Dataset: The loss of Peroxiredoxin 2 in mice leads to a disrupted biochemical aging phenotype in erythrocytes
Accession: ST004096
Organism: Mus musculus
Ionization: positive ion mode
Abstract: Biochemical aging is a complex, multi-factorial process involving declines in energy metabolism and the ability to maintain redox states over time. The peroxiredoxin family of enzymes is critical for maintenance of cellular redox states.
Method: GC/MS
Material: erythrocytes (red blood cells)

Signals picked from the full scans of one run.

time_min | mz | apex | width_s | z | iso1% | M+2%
6.19 | 303.1 | 1.1e6 | 1 | 1 | 18 | 11
6.19 | 269.1 | 1.0e6 | 1 | 1 | 22 | 15
6.19 | 151.1 | 1.0e6 | 1 | 1 | 14 | 18
6.19 | 121.0 | 9.9e5 | 1 | 1 | 17 | -
6.19 | 117.1 | 9.7e5 | 1 | - | - | -
6.19 | 294.3 | 8.9e5 | 1 | - | - | -
6.19 | 165.0 | 7.9e5 | 1 | - | - | -
6.19 | 179.0 | 7.9e5 | 1 | - | - | -
6.19 | 206.1 | 7.6e5 | 1 | - | - | -
6.19 | 177.0 | 6.6e5 | 1 | - | - | -
6.19 | 282.0 | 6.3e5 | 1 | - | - | -
6.19 | 267.1 | 6.1e5 | 1 | - | - | -
6.19 | 163.1 | 5.9e5 | 1 | - | - | -
6.19 | 146.0 | 5.9e5 | 1 | - | - | -
6.19 | 70.1 | 5.7e5 | 1 | - | - | -
6.19 | 61.1 | 5.6e5 | 1 | - | - | -
6.19 | 183.0 | 5.5e5 | 1 | 1 | 13 | 10
6.19 | 204.1 | 5.1e5 | 1 | - | - | -
6.19 | 293.6 | 5.0e5 | 2 | - | - | -
6.19 | 116.1 | 5.0e5 | 1 | - | - | -
6.19 | 167.0 | 4.8e5 | 1 | 1 | 14 | 18
6.19 | 120.1 | 4.8e5 | 2 | - | - | -
6.19 | 223.1 | 4.6e5 | 2 | 1 | 21 | -
6.19 | 222.2 | 4.1e5 | 1 | - | - | -
6.19 | 292.1 | 4.1e5 | 1 | - | - | -
6.19 | 104.1 | 4.0e5 | 1 | - | - | -
6.19 | 123.0 | 3.9e5 | 1 | - | - | -
6.19 | 89.1 | 3.7e5 | 1 | - | - | -
6.19 | 297.7 | 1.2e7 | 2 | - | - | -
6.19 | 296.6 | 4.4e6 | 2 | - | - | -
6.19 | 91.1 | 4.2e6 | 1 | - | - | -
6.19 | 92.1 | 3.0e6 | 1 | 1 | 11 | 2
6.19 | 77.0 | 2.0e6 | 1 | - | - | -
6.19 | 71.1 | 1.2e6 | 1 | - | - | -
6.19 | 312.4 | 1.1e6 | 1 | - | - | -
6.19 | 105.1 | 1.0e6 | 1 | - | - | -
6.19 | 162.2 | 9.5e5 | 1 | - | - | -
6.19 | 210.0 | 7.7e5 | 2 | - | - | -
6.19 | 57.1 | 6.4e5 | 1 | - | - | -
6.19 | 58.1 | 5.2e5 | 1 | - | - | -
6.19 | 224.1 | 5.0e5 | 2 | - | - | -
6.19 | 145.1 | 4.5e5 | 1 | - | - | -
6.19 | 78.1 | 3.9e5 | 1 | - | - | -
6.19 | 65.1 | 3.7e5 | 1 | - | - | -
6.19 | 130.2 | 3.6e5 | 1 | - | - | -
6.20 | 158.2 | 4.3e5 | 2 | - | - | -
6.22 | 70.1 | 5.9e5 | 2 | - | - | -
6.23 | 170.2 | 6.5e5 | 1 | 1 | 18 | 7
6.43 | 141.2 | 4.0e5 | 2 | - | - | -
6.43 | 142.1 | 3.3e6 | 1 | 1 | 13 | 4
6.43 | 73.0 | 2.1e6 | 3 | 1 | 11 | -
6.75 | 208.1 | 4.7e5 | 3 | - | - | -
6.75 | 73.0 | 3.1e6 | 3 | 1 | 10 | -
6.75 | 207.1 | 1.4e6 | 3 | - | - | -
6.78 | 75.1 | 3.8e5 | 3 | - | - | -
6.90 | 204.2 | 3.9e6 | 1 | 1 | 22 | 10
6.90 | 203.3 | 4.8e5 | 1 | - | - | -
6.90 | 72.1 | 4.2e5 | 2 | - | - | -
6.90 | 188.2 | 4.2e5 | 1 | - | - | -
6.90 | 217.3 | 3.6e5 | 1 | - | - | -
6.91 | 73.0 | 4.5e6 | 1 | 1 | 10 | 14
6.91 | 218.1 | 2.4e6 | 1 | 1 | 22 | 9
6.91 | 147.1 | 1.1e6 | 1 | - | - | -
6.91 | 100.1 | 6.4e5 | 1 | 1 | 15 | 10
6.91 | 241.1 | 2.9e6 | 1 | 1 | 19 | 8
6.91 | 256.2 | 5.8e5 | 1 | 1 | 28 | 10
6.92 | 240.3 | 4.6e5 | 1 | - | - | -
6.92 | 113.1 | 3.8e5 | 1 | - | - | -
7.03 | 216.3 | 3.8e5 | 1 | 1 | 19 | 3
7.11 | 73.0 | 2.6e6 | 2 | 1 | 10 | -
7.11 | 218.2 | 1.3e6 | 1 | - | - | -
7.11 | 219.2 | 8.4e5 | 1 | - | - | -
7.11 | 117.1 | 5.9e5 | 2 | - | - | -
7.41 | 126.1 | 2.3e6 | 1 | 1 | 11 | 2
7.41 | 125.3 | 3.6e5 | 1 | - | - | -
7.74 | 72.1 | 3.7e5 | 2 | - | - | -
7.81 | 147.1 | 2.1e6 | 2 | - | - | -
7.81 | 151.1 | 7.4e5 | 2 | 1 | 20 | 4
7.81 | 148.2 | 4.3e5 | 2 | - | - | -
7.83 | 190.2 | 1.1e6 | 1 | 1 | 22 | -
7.83 | 91.1 | 4.1e6 | 1 | - | - | -
7.83 | 92.1 | 3.6e6 | 1 | 1 | 9 | 1
7.83 | 281.1 | 1.0e6 | 1 | 1 | 26 | 21
7.83 | 57.1 | 6.1e5 | 1 | - | - | -
7.83 | 77.1 | 4.2e5 | 1 | - | - | -
7.83 | 73.0 | 2.4e6 | 1 | 1 | 10 | -
7.88 | 73.0 | 2.5e6 | 1 | 1 | 9 | 15
7.88 | 147.1 | 1.1e6 | 1 | 1 | 19 | 12
8.07 | 147.1 | 8.8e5 | 1 | - | - | -
8.07 | 196.1 | 7.9e6 | 1 | 1 | 16 | 5
8.07 | 73.0 | 4.3e6 | 1 | 1 | 8 | 11
8.07 | 195.2 | 6.0e5 | 1 | - | - | -
8.07 | 77.0 | 5.8e5 | 1 | - | - | -
8.07 | 194.2 | 4.4e5 | 1 | - | - | -
8.07 | 270.2 | 3.7e5 | 1 | 1 | 25 | 8
8.12 | 232.2 | 3.6e6 | 1 | 1 | 18 | 9
8.12 | 73.0 | 4.1e6 | 1 | 1 | 10 | 16
8.12 | 218.1 | 8.6e5 | 1 | 1 | 26 | 11
8.12 | 100.1 | 7.1e5 | 1 | 1 | 10 | -
8.12 | 230.9 | 4.0e5 | 1 | - | - | -
8.15 | 230.2 | 6.9e5 | 2 | - | - | -
8.15 | 156.1 | 5.2e6 | 1 | 1 | 16 | 5
8.15 | 73.0 | 3.6e6 | 2 | 1 | 13 | -
8.15 | 147.1 | 1.3e6 | 2 | - | - | -
8.15 | 155.2 | 7.8e5 | 1 | - | - | -
8.22 | 75.0 | 4.6e5 | 2 | - | - | -
8.22 | 84.0 | 3.5e5 | 1 | 1 | 8 | -
8.39 | 73.1 | 7.9e5 | 2 | - | - | -
8.39 | 115.1 | 4.8e5 | 1 | 1 | 10 | 12
8.52 | 299.1 | 3.9e5 | 1 | 1 | 29 | 9
8.79 | 142.1 | 4.8e5 | 1 | 1 | 13 | 12
8.83 | 73.0 | 3.1e6 | 1 | 1 | 11 | 23
8.83 | 246.2 | 2.8e6 | 1 | 1 | 24 | 8
8.83 | 147.1 | 1.2e6 | 1 | 1 | 16 | 12
8.83 | 128.1 | 9.7e5 | 1 | - | - | -
8.83 | 156.1 | 3.6e5 | 1 | - | - | -
9.08 | 451.2 | 4.6e5 | 1 | 1 | 21 | 15
9.17 | 73.0 | 1.2e6 | 2 | - | - | -
9.17 | 326.2 | 7.1e5 | 1 | 1 | 24 | 10
9.24 | 73.1 | 7.7e5 | 1 | - | - | -
9.30 | 92.1 | 3.1e6 | 1 | 1 | 8 | 1
9.30 | 91.1 | 2.8e6 | 2 | - | - | -
9.30 | 218.3 | 8.4e5 | 1 | 1 | 19 | 3
9.35 | 277.3 | 3.2e6 | 1 | 1 | 26 | 8
9.35 | 292.3 | 1.7e6 | 1 | 1 | 20 | 5
9.35 | 73.0 | 5.1e6 | 1 | 1 | 10 | 13
9.35 | 57.1 | 8.9e5 | 1 | 1 | 11 | 11
9.35 | 221.2 | 7.4e5 | 1 | 1 | 18 | 7
9.42 | 73.1 | 1.0e6 | 1 | - | - | -
9.42 | 84.2 | 8.2e5 | 1 | 1 | 8 | -
9.42 | 156.2 | 5.3e5 | 1 | 1 | 16 | 10
9.49 | 299.1 | 5.5e5 | 1 | 1 | 31 | 16
9.50 | 129.0 | 1.0e6 | 1 | 1 | 8 | 7
9.50 | 73.1 | 8.8e5 | 2 | - | - | -
9.56 | 72.6 | 1.0e6 | 3 | - | - | -
9.56 | 128.1 | 3.8e5 | 2 | - | - | -
9.57 | 73.1 | 3.3e6 | 1 | 1 | 12 | 19
9.57 | 227.2 | 1.8e6 | 1 | 1 | 21 | 12
9.57 | 147.1 | 1.7e6 | 1 | 1 | 18 | 7
9.57 | 203.2 | 9.8e5 | 1 | 1 | 20 | 16
9.57 | 317.2 | 4.9e5 | 1 | 1 | 33 | 26
9.57 | 156.2 | 4.2e5 | 1 | - | - | -
9.57 | 216.2 | 3.5e5 | 1 | 1 | 25 | -
9.71 | 116.1 | 8.9e5 | 2 | - | - | -
9.71 | 227.3 | 3.9e5 | 1 | 1 | 25 | 16
9.71 | 146.2 | 3.9e5 | 1 | - | - | -
9.72 | 73.0 | 1.2e7 | 1 | - | - | -
9.72 | 117.0 | 9.1e6 | 1 | 1 | 9 | 4
9.72 | 75.0 | 8.3e6 | 1 | 1 | 7 | 5
9.72 | 271.2 | 7.0e6 | 1 | 1 | 20 | 6
9.72 | 129.0 | 3.4e6 | 1 | 1 | 16 | -
9.72 | 132.1 | 2.5e6 | 1 | 1 | 16 | 5
9.72 | 74.2 | 2.2e6 | 1 | - | - | -
9.72 | 55.1 | 1.9e6 | 1 | - | - | -
9.72 | 145.1 | 1.7e6 | 1 | - | - | -
9.72 | 131.1 | 1.6e6 | 1 | - | - | -
9.72 | 69.1 | 9.0e5 | 1 | - | - | -
9.72 | 57.1 | 6.8e5 | 1 | - | - | -
9.72 | 71.9 | 5.4e5 | 1 | - | - | -
9.72 | 67.1 | 4.1e5 | 1 | - | - | -
9.72 | 95.1 | 3.7e5 | 2 | - | - | -
9.72 | 81.2 | 3.5e5 | 1 | - | - | -
9.72 | 56.1 | 3.5e5 | 1 | - | - | -
9.72 | 270.2 | 5.0e5 | 2 | - | - | -
9.74 | 299.1 | 5.7e5 | 2 | 1 | 22 | 15
9.75 | 299.2 | 4.0e5 | 2 | 1 | 31 | 22
9.83 | 253.1 | 6.5e5 | 1 | 1 | 27 | 18
9.84 | 156.2 | 9.0e5 | 2 | - | - | -
9.84 | 73.0 | 3.0e6 | 1 | - | - | -
9.84 | 155.3 | 8.4e5 | 1 | - | - | -
9.84 | 147.1 | 7.9e5 | 4 | 1 | 19 | 22
9.84 | 75.1 | 6.8e5 | 2 | - | - | -
9.84 | 245.2 | 4.3e5 | 1 | 1 | 21 | 11
9.84 | 74.1 | 4.3e5 | 1 | - | - | -
9.84 | 154.6 | 3.8e5 | 1 | - | - | -
9.87 | 315.1 | 8.2e5 | 3 | 1 | 36 | 21
9.87 | 299.2 | 5.3e5 | 3 | 1 | 27 | -
10.03 | 217.2 | 1.6e6 | 1 | - | - | -
10.03 | 216.2 | 6.2e5 | 2 | - | - | -
10.03 | 132.9 | 4.7e5 | 2 | - | - | -
10.03 | 218.2 | 1.9e7 | 1 | 1 | 18 | 9
10.03 | 226.1 | 8.5e6 | 1 | 1 | 23 | -
10.03 | 147.1 | 3.9e6 | 1 | 1 | 15 | 8
10.03 | 228.1 | 3.2e6 | 1 | 1 | 17 | 5
10.03 | 100.1 | 2.1e6 | 1 | - | - | -
10.03 | 72.1 | 1.6e6 | 1 | - | - | -
10.03 | 225.1 | 8.3e5 | 1 | - | - | -
10.03 | 300.2 | 8.2e5 | 1 | - | - | -
10.03 | 132.0 | 5.3e5 | 1 | - | - | -
10.03 | 59.1 | 5.3e5 | 1 | - | - | -
10.03 | 131.0 | 4.8e5 | 1 | - | - | -
10.03 | 103.0 | 4.0e5 | 1 | 1 | 12 | 16
10.03 | 302.2 | 3.9e5 | 1 | - | - | -
10.03 | 146.1 | 3.7e5 | 1 | - | - | -
10.03 | 101.1 | 3.6e5 | 1 | - | - | -
10.03 | 117.1 | 3.5e5 | 1 | 1 | 13 | 26
10.03 | 73.0 | 2.1e7 | 1 | 1 | 9 | 9
10.03 | 125.0 | 7.4e5 | 1 | 1 | 11 | -
10.03 | 133.1 | 6.0e5 | 1 | 1 | 17 | 9
10.03 | 130.0 | 5.2e5 | 1 | - | - | -
